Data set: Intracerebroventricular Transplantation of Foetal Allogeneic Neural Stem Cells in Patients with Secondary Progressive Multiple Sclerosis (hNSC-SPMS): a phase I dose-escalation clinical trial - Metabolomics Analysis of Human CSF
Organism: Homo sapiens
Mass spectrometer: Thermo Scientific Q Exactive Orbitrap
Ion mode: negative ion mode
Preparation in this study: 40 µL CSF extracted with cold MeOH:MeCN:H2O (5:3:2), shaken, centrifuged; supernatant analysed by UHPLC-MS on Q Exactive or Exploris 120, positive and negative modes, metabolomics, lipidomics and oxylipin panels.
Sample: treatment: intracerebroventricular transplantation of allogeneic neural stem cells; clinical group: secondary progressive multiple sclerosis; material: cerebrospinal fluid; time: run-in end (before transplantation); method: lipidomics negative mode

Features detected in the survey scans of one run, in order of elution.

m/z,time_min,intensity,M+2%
272.1516,0.05,8.7e3,-
244.1555,0.07,1.0e4,-
208.0975,0.07,7.9e3,-
304.1781,0.07,7.8e3,-
203.0821,0.08,8.2e3,-
262.1311,0.08,8.0e3,-
216.0776,0.08,7.9e3,-
229.1557,0.08,7.2e3,-
317.1621,0.08,7.2e3,-
271.1203,0.08,7.1e3,-
172.0509,0.09,1.0e4,-
175.1332,0.09,7.8e3,-
159.9383,0.09,7.7e3,-
208.1169,0.09,6.9e3,-
128.0705,0.09,6.7e3,-
229.1191,0.10,8.0e3,-
247.1452,0.10,7.3e3,-
314.1626,0.11,9.2e3,-
197.0826,0.11,8.2e3,-
307.1780,0.11,8.1e3,-
281.1874,0.11,8.0e3,-
166.9743,0.11,7.3e3,-
205.0726,0.11,7.2e3,-
447.0829,0.12,9.2e3,-
291.1829,0.12,8.2e3,-
134.0600,0.12,7.6e3,-
149.0346,0.12,8.3e3,-
174.0012,0.12,6.7e3,-
149.0459,0.13,8.9e3,-
203.1186,0.13,7.3e3,-
181.0612,0.13,7.3e3,-
218.9989,0.13,6.1e3,-
221.0929,0.14,8.5e3,-
213.0778,0.14,8.1e3,-
770.6897,0.24,9.9e4,-
486.6640,0.24,9.7e4,-
329.9408,0.24,8.3e4,-
645.1312,0.24,8.3e4,-
446.7587,0.24,7.7e4,-
490.6830,0.26,1.0e5,-
320.8844,0.26,1.0e5,-
554.8284,0.26,1.0e5,-
390.7970,0.26,9.7e4,-
796.7320,0.26,9.1e4,-
532.7558,0.26,9.0e4,-
449.0307,0.26,9.0e4,-
572.1130,0.26,8.3e4,-
676.7389,0.28,1.0e5,-
818.6978,0.28,9.1e4,-
496.7593,0.28,7.6e4,-
578.8738,0.30,9.5e4,-
728.9044,0.30,9.1e4,-
300.9213,0.30,7.7e4,-
518.9171,0.32,1.0e5,-
385.0090,0.32,9.7e4,-
185.0425,0.32,9.1e4,-
348.9665,0.32,8.9e4,-
391.0719,0.32,8.5e4,-
706.9682,0.34,9.1e4,-
836.9497,0.34,9.1e4,-
624.8824,0.34,8.4e4,-
473.0748,0.34,8.2e4,-
240.9651,0.34,7.9e4,-
706.8860,0.34,6.4e4,-
984.9289,0.37,1.0e5,-
985.0094,0.37,9.9e4,-
878.8801,0.37,9.6e4,-
510.9359,0.37,9.1e4,-
674.9428,0.37,8.7e4,-
127.0001,0.37,8.6e4,-
926.9684,0.37,8.5e4,-
524.9960,0.37,8.4e4,-
500.9520,0.37,7.9e4,-
756.9456,0.37,7.9e4,-
860.9968,0.37,7.4e4,-
484.9205,0.37,7.0e4,-
209.0040,0.37,6.8e4,-
731.0128,0.37,6.8e4,-
542.8783,0.37,6.6e4,-
619.0200,0.37,5.6e4,-
606.9158,0.37,5.1e4,-
754.9764,0.39,9.7e4,-
442.9929,0.39,9.7e4,-
844.9651,0.39,9.6e4,-
224.9335,0.39,8.4e4,-
712.9632,0.39,8.2e4,-
516.9518,0.39,7.6e4,-
360.9901,0.39,7.2e4,-
560.9780,0.39,6.3e4,-
346.9295,0.39,5.8e4,-
352.9457,0.39,5.6e4,-
614.9036,0.39,5.5e4,-
402.9172,0.39,5.4e4,-
179.0818,0.39,5.2e4,-
724.9847,0.39,5.2e4,-
630.9602,0.39,5.1e4,-
227.1011,0.39,4.8e4,-
203.0933,0.39,4.4e4,-
224.0315,0.40,1.0e5,-
426.9613,0.40,9.5e4,-
204.9701,0.40,8.9e4,-
167.0817,0.40,7.4e4,-
434.9489,0.40,7.3e4,-
344.9585,0.40,6.7e4,-
396.9716,0.40,6.7e4,-
188.0823,0.40,5.7e4,-
208.1086,0.40,5.5e4,-
204.1138,0.40,5.4e4,-
205.1090,0.40,5.3e4,-
146.0237,0.40,4.9e4,-
478.9747,0.40,4.7e4,-
249.0231,0.40,4.4e4,-
145.0972,0.40,4.1e4,-
262.9552,0.40,3.8e4,-
263.1516,0.40,3.0e4,-
234.1247,0.41,5.9e4,-
202.0981,0.41,5.4e4,-
162.0664,0.41,3.9e4,-
249.1357,0.41,3.6e4,-
196.1085,0.41,3.5e4,-
252.1354,0.41,2.9e4,-
463.0124,0.42,5.2e4,-
173.1036,0.42,5.1e4,-
480.9853,0.42,3.3e4,-
481.9829,0.42,3.3e4,-
263.0954,0.42,2.7e4,-
405.0243,0.43,2.8e4,-
399.9798,0.43,2.8e4,-
243.1251,0.43,2.5e4,-
192.1137,0.44,5.7e4,-
217.1091,0.44,4.8e4,-
165.0660,0.44,4.7e4,-
146.0713,0.44,3.3e4,-
215.0933,0.44,2.9e4,-
223.3752,0.44,2.5e4,-
211.9289,0.44,1.8e4,-
207.1245,0.44,1.7e4,-
132.0556,0.44,3.9e4,-
152.0819,0.44,2.9e4,-
180.0771,0.44,2.5e4,-
278.1512,0.44,2.2e4,-
156.0558,0.44,2.0e4,-
244.1203,0.44,1.9e4,-
280.1669,0.44,1.8e4,-
645.1308,0.44,1.8e4,-
156.0657,0.44,1.6e4,-
381.0095,0.45,6.5e4,-
235.1200,0.45,3.6e4,-
262.1023,0.45,2.7e4,-
238.1558,0.45,2.5e4,-
223.1085,0.45,2.3e4,-
274.1564,0.45,1.9e4,-
176.9801,0.46,3.4e4,-
192.9580,0.46,2.6e4,-
178.9775,0.46,1.6e4,-
284.0303,0.47,3.9e4,-
229.1093,0.47,3.8e4,-
177.0662,0.47,2.2e4,-
259.0830,0.47,1.5e4,-
273.1360,0.49,2.2e4,-
185.1288,0.49,1.2e4,-
170.0715,0.49,1.0e4,-
299.0065,0.50,8.7e4,-
222.1244,0.50,6.6e4,-
224.0321,0.50,6.5e4,-
248.1405,0.50,5.9e4,-
277.1671,0.50,1.7e4,-
306.1826,0.50,1.3e4,-
256.1203,0.50,1.2e4,-
291.1467,0.50,1.2e4,-
257.1405,0.50,1.1e4,-
236.1402,0.50,6.9e4,-
151.0503,0.50,4.2e4,-
191.0932,0.50,3.8e4,-
317.9767,0.50,3.1e4,-
247.1201,0.50,2.4e4,-
126.0548,0.50,1.6e4,-
255.1717,0.50,1.1e4,-
524.1352,0.50,9.8e3,-
294.1463,0.50,9.6e3,-
193.1088,0.51,3.1e4,-
247.0440,0.51,1.2e4,-
225.0617,0.52,9.3e4,-
150.9878,0.52,5.8e4,-
152.9671,0.52,2.1e4,-
140.0818,0.52,1.8e4,-
168.0364,0.52,1.4e4,-
282.1462,0.52,1.3e4,-
161.0823,0.52,1.2e4,-
200.1287,0.52,9.6e3,-
209.0667,0.52,4.4e4,-
192.0772,0.52,2.8e4,-
138.0186,0.52,1.3e4,-
226.0611,0.52,9.8e3,-
247.0313,0.53,2.5e4,-
269.0132,0.53,1.2e4,-
326.9261,0.53,1.1e4,-
242.0377,0.54,2.7e4,-
243.0357,0.54,2.3e4,-
310.9313,0.54,1.3e4,-
